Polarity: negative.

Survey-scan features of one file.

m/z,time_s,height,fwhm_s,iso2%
284.124,140,6.2e1,4,-
137.009,140,4.9e1,24,-
396.025,140,1.2e1,3,-
518.113,140,1.0e1,5,-
284.130,141,6.7e1,4,-
403.054,141,2.0e1,4,-
565.049,142,1.6e1,4,-
612.147,142,1.3e1,6,-
216.049,143,7.3e0,3,-
117.925,143,9.1e0,5,-
511.038,143,8.1e0,6,-
483.059,144,5.5e1,2,-
742.039,144,1.2e1,2,-
509.056,144,5.1e1,3,-
368.975,144,2.4e1,2,-
554.979,144,7.1e0,3,-
367.072,145,4.5e1,4,-
508.093,145,2.4e1,3,-
385.105,146,1.8e1,3,-
444.121,146,1.1e1,2,-
508.102,147,2.4e1,5,-
113.020,147,1.1e1,4,-
172.061,147,9.1e0,4,-
173.872,147,8.1e0,2,-
643.093,147,8.1e0,5,-
101.024,148,2.1e1,3,-
536.084,148,2.3e1,5,-
612.152,151,1.0e1,4,-
343.098,151,3.5e1,3,-
432.003,152,7.1e1,3,-
310.051,152,8.1e0,3,-
162.891,152,7.2e0,8,-
134.865,152,9.6e0,7,-
116.928,153,3.0e1,33,-
495.033,153,2.9e1,5,-
132.046,154,3.4e1,3,-
103.053,154,2.2e1,3,-
624.014,154,5.6e1,3,-
504.947,154,5.4e1,4,-
247.849,154,8.8e0,4,-
458.942,155,2.7e1,4,-
226.880,155,1.3e1,4,-
136.038,155,1.0e1,3,-
620.028,157,9.1e0,3,-
102.951,158,1.8e1,4,-
382.101,158,6.7e1,3,-
114.054,158,4.7e1,4,-
156.066,158,3.3e1,3,-
474.012,158,1.2e1,3,-
114.057,159,3.8e1,3,-
207.084,160,5.5e1,4,-
620.013,160,1.9e1,5,-
415.003,160,8.1e0,4,-
101.022,160,2.7e1,3,-
183.013,160,2.0e1,7,-
133.049,160,1.8e1,3,-
296.981,160,8.1e0,3,-
113.023,161,1.0e1,6,-
461.128,162,4.4e1,3,-
421.130,162,3.7e1,2,-
218.103,162,5.1e1,3,-
146.083,162,1.9e1,3,-
152.900,163,1.0e1,6,-
727.191,164,6.8e1,4,-
728.206,164,1.5e1,3,-
768.153,165,2.6e1,2,-
138.055,166,5.3e1,3,-
183.019,166,1.5e1,4,-
500.134,166,8.1e0,4,-
306.077,166,2.7e1,3,-
116.927,167,3.4e1,16,-
514.214,167,4.8e1,5,-
102.948,168,1.7e1,15,-
162.988,168,7.1e0,6,-
611.150,169,2.2e1,5,-
791.085,170,5.9e1,2,-
115.923,170,1.0e1,3,-
134.864,171,9.1e0,4,-
520.052,171,3.4e1,4,-
575.009,171,3.1e1,4,-
845.087,172,2.0e1,3,-
534.000,172,2.0e1,4,-
660.969,172,8.9e0,3,-
315.070,173,3.6e1,4,-
152.899,173,2.4e1,5,-
476.060,173,1.7e1,3,-
184.874,173,1.0e1,2,-
183.012,173,1.0e1,4,-
100.932,173,7.8e0,4,-
223.058,175,1.2e1,4,-
611.139,176,2.8e1,4,-
569.187,176,3.1e1,3,-
1091.294,176,1.6e1,3,-
146.938,177,1.2e1,5,-
173.872,178,7.6e0,7,-
115.919,179,1.1e1,6,-
346.002,179,3.0e1,3,-
322.093,181,7.3e1,3,-
1154.388,181,1.0e1,5,-
137.009,182,4.3e1,19,-
405.144,182,1.6e1,5,-
306.074,182,1.4e1,4,-
162.985,182,8.1e0,9,-
600.055,183,8.1e0,6,-
625.275,185,1.9e1,3,-
115.923,186,7.4e0,9,-
518.964,187,7.3e1,3,-
306.080,187,2.4e1,2,-
520.959,187,1.6e1,5,-
102.945,187,1.4e1,8,-
568.939,187,1.1e1,3,-
146.942,187,1.0e1,8,-
424.038,188,3.4e1,4,-
152.895,188,1.5e1,3,-
285.055,188,9.8e0,3,-
361.112,188,2.1e1,3,-
113.026,189,1.4e1,2,-
753.089,189,1.4e1,3,-
412.024,190,5.2e1,3,-
102.950,190,2.1e1,12,-
655.155,190,1.7e1,5,-
101.022,190,1.8e1,3,-
445.048,190,1.6e1,5,-
662.126,191,2.5e1,5,-
718.061,191,1.0e1,3,-
382.957,192,6.6e1,3,-
411.928,192,3.5e1,3,-
385.991,192,3.3e1,5,-
430.978,192,2.6e1,3,-
638.222,192,2.2e1,4,-
427.992,192,1.2e1,4,-
108.021,192,6.4e1,3,-
409.923,192,4.4e1,4,-
337.979,192,2.0e1,6,-
620.042,192,1.7e1,6,-
609.080,192,1.3e1,4,-
203.083,193,6.2e1,4,-
471.111,193,3.8e1,3,-
117.055,193,2.2e1,4,-
770.220,193,1.2e1,3,-
565.038,193,3.2e1,3,-
542.067,193,2.0e1,3,-
514.121,193,1.7e1,4,-
163.042,193,1.4e1,4,-
485.150,193,1.3e1,2,-
371.096,194,5.4e1,4,-
183.011,194,1.3e1,8,-
175.052,194,9.1e0,2,-
147.057,194,7.1e0,3,-
193.051,195,2.7e1,2,-
611.138,197,1.6e1,3,-
222.074,197,1.4e1,2,-
553.182,198,2.0e1,4,-
727.196,198,8.1e0,4,-
784.164,198,3.2e1,5,-
611.153,199,2.4e1,2,-
170.832,199,1.7e1,3,-
137.009,199,4.2e1,7,-
102.948,199,2.2e1,5,-
656.163,199,1.8e1,5,-
172.834,200,2.3e1,3,-
1036.138,201,7.0e1,3,-
1011.181,201,5.8e1,3,-
508.096,201,1.7e1,6,-
1541.237,201,7.4e1,2,-
1030.278,201,6.9e1,3,-
1545.259,201,4.5e1,2,-
524.092,201,3.4e1,5,-
593.032,201,3.2e1,5,-
1997.389,202,6.6e1,2,-
1516.272,202,3.9e1,3,-
1530.262,202,3.6e1,3,-
1518.272,202,3.0e1,3,-
494.609,202,2.3e1,6,-
493.502,202,2.4e1,3,-
512.073,203,2.1e1,4,-
1024.168,203,6.4e1,4,-
1390.234,203,3.4e1,3,-
966.129,203,3.0e1,3,-
1139.107,203,2.6e1,3,-
1091.055,204,6.0e1,3,-
445.042,204,5.9e1,3,-
927.101,204,5.4e1,2,-
933.077,204,4.4e1,3,-
1412.217,204,2.2e1,2,-
741.959,204,1.6e1,4,-
996.081,204,7.1e1,3,-
446.819,204,4.9e1,4,-
979.129,204,3.2e1,3,-
934.068,204,2.2e1,3,-
489.020,204,1.4e1,4,-
642.975,205,6.5e1,6,-
325.099,205,2.0e1,4,-
499.972,205,1.8e1,3,-
562.072,207,1.6e1,6,-
152.894,207,2.3e1,6,-
170.832,208,2.0e1,5,-
589.029,208,1.2e1,4,-
991.352,209,1.0e1,3,-
551.174,209,4.4e1,3,-
784.146,210,4.4e1,13,-
170.836,210,1.7e1,5,-
168.838,210,1.0e1,5,-
523.067,211,3.8e1,6,-
183.015,211,1.7e1,9,-
636.162,212,4.7e1,2,-
496.092,212,2.3e1,2,-
138.052,212,1.2e1,3,-
449.063,213,5.1e1,3,-
1216.420,213,1.6e1,5,-
642.148,213,4.0e1,3,-
191.033,213,2.3e1,2,-
680.210,213,2.0e1,3,-
135.044,214,1.1e1,5,-
449.201,215,1.7e1,4,-
1216.897,215,1.6e1,7,-
496.107,215,1.7e1,4,-
351.107,215,1.3e1,4,-
137.010,216,4.9e1,20,-
444.094,216,3.9e1,5,-
592.030,216,1.1e1,3,-
172.833,216,1.4e1,10,-
315.032,217,6.2e1,4,-
463.042,217,2.0e1,3,-
1133.312,218,2.1e1,2,-
102.949,218,1.7e1,14,-
103.922,218,1.1e1,6,-
162.984,220,7.1e0,10,-
581.186,221,4.5e1,3,-
359.147,221,2.1e1,3,-
683.256,221,6.4e1,3,-
247.062,222,7.2e1,4,-
451.040,222,2.3e1,5,-
130.087,223,2.6e1,2,-
462.086,223,2.2e1,5,-
495.114,223,1.5e1,3,-
168.842,223,7.1e0,5,-
494.100,224,5.5e1,4,-
593.146,224,6.3e1,4,-
223.058,224,3.6e1,4,-
183.014,224,1.5e1,5,-
793.132,225,6.4e1,3,-
841.131,225,3.7e1,3,-
784.153,225,3.3e1,5,-
670.291,225,2.1e1,3,-
834.141,225,2.1e1,3,-
847.124,225,1.8e1,3,-
161.042,226,3.3e1,3,-
611.172,226,2.2e1,3,-
103.919,226,1.0e1,5,-
170.834,226,1.5e1,4,-
583.208,228,4.4e1,3,-
511.972,229,3.7e1,3,-
578.101,229,3.0e1,3,-
474.099,229,2.3e1,5,-
920.114,229,2.2e1,3,-
423.089,230,7.4e1,3,-
367.104,230,7.0e1,4,-
1208.274,230,6.9e1,3,-
191.032,230,6.6e1,4,-
518.979,230,5.8e1,4,-
400.098,230,5.4e1,3,-
266.079,230,4.6e1,3,-
866.158,230,3.7e1,4,-
888.169,230,1.9e1,4,-
638.959,230,1.6e1,4,-
972.137,230,1.0e1,4,-
822.142,230,7.1e1,4,-
862.123,230,7.1e1,3,-
385.579,230,6.5e1,3,-
522.980,230,6.1e1,4,-
813.202,230,6.0e1,3,-
855.176,230,4.6e1,3,-
502.066,230,3.8e1,3,-
896.118,230,3.5e1,3,-
1195.299,230,3.4e1,2,-
877.181,230,2.3e1,3,-
537.003,230,2.2e1,4,-
589.150,230,1.9e1,3,-
843.201,230,1.8e1,3,-
787.208,230,1.6e1,4,-
183.017,230,1.3e1,5,-
507.055,230,1.2e1,5,-
526.041,231,6.4e1,4,-
473.083,231,6.2e1,4,-
524.999,231,3.5e1,4,-
193.054,231,2.9e1,4,-
113.025,231,2.8e1,4,-
261.088,231,1.8e1,4,-
485.046,231,6.1e1,3,-
922.115,231,3.5e1,4,-
439.038,231,3.2e1,5,-
132.870,231,1.4e1,5,-
581.183,232,5.3e1,3,-
1057.216,232,4.9e1,2,-
1001.293,232,4.3e1,2,-
989.133,234,1.9e1,4,-
183.011,234,1.4e1,8,-
345.916,234,4.2e1,4,-
994.106,234,3.8e1,2,-
971.142,234,3.3e1,3,-
573.980,234,3.0e1,3,-
450.028,234,2.5e1,4,-
1014.052,234,1.6e1,3,-
495.051,235,6.8e1,3,-
1487.128,235,6.5e1,3,-
652.124,235,6.5e1,5,-
627.941,235,5.9e1,2,-
290.984,235,5.6e1,3,-
695.126,235,4.8e1,4,-
694.104,235,3.4e1,5,-
559.024,235,3.1e1,4,-
387.034,235,2.8e1,6,-
887.165,235,1.6e1,5,-
911.144,235,1.5e1,5,-
661.129,235,7.3e1,4,-
791.075,235,3.5e1,4,-
152.898,235,3.1e1,4,-
547.014,235,2.6e1,5,-
578.973,235,2.3e1,4,-
632.949,235,1.5e1,3,-
986.205,235,1.3e1,4,-
674.095,236,2.8e1,5,-
526.054,236,2.3e1,3,-
115.918,236,1.4e1,6,-
1029.241,236,5.5e1,3,-
172.839,237,1.9e1,4,-
168.835,237,1.3e1,7,-
990.223,238,3.7e1,2,-
473.076,238,2.2e1,4,-
208.044,238,1.5e1,4,-
427.100,238,6.0e1,5,-
483.056,238,4.7e1,3,-
455.076,238,4.7e1,3,-
838.139,238,1.6e1,3,-
439.033,239,7.1e1,3,-
535.994,239,7.0e1,3,-
441.034,239,3.5e1,3,-
600.093,239,3.3e1,4,-
833.167,239,2.3e1,3,-
528.062,239,1.4e1,5,-
209.045,239,3.8e1,4,-
221.083,239,3.4e1,3,-
878.095,239,3.4e1,3,-
734.153,240,4.1e1,4,-
706.200,240,2.7e1,4,-
113.025,240,1.1e1,5,-
836.366,240,4.4e1,2,-
115.923,240,1.0e1,4,-
161.045,241,6.1e1,3,-
532.128,241,4.9e1,4,-
473.163,241,2.9e1,3,-
132.869,241,1.5e1,3,-
352.098,242,6.4e1,3,-
101.026,242,1.1e1,7,-
486.117,242,6.9e1,3,-
434.202,242,4.2e1,4,-
828.310,242,1.3e1,4,-
976.379,243,5.9e1,4,-
195.068,243,4.6e1,3,-
973.357,243,3.2e1,3,-
811.299,243,2.5e1,4,-
498.161,244,7.0e1,3,-
179.061,244,2.2e1,6,-
137.010,244,3.3e1,6,-
102.948,244,1.4e1,5,-
491.155,244,9.1e0,5,-
747.255,245,4.5e1,4,-
769.206,245,1.8e1,4,-
183.014,245,1.6e1,6,-
490.136,245,2.9e1,3,-
756.209,246,5.3e1,4,-
455.100,246,1.2e1,3,-
624.187,246,9.0e0,4,-
146.945,246,8.5e0,6,-
115.919,246,1.3e1,4,-
161.044,247,1.0e1,3,-
134.990,247,9.1e0,8,-
493.105,248,2.8e1,5,-
482.064,248,1.8e1,5,-
581.182,248,1.2e1,4,-
576.123,248,1.0e1,4,-
783.247,249,8.6e0,6,-
1343.321,249,2.9e1,5,-
478.068,249,2.0e1,3,-
193.048,250,1.7e1,3,-
1394.278,250,1.2e1,5,-
655.234,250,3.3e1,3,-
223.065,250,2.3e1,5,-
385.108,251,3.6e1,4,-
307.092,251,1.1e1,6,-
100.933,251,9.0e0,3,-
492.101,252,6.2e1,7,-
769.215,252,4.9e1,5,-
183.012,252,1.4e1,8,-
779.282,253,1.3e1,4,-
133.016,253,1.2e1,5,-
769.198,253,5.9e1,6,-
170.837,254,2.0e1,6,-
778.262,254,1.2e1,3,-
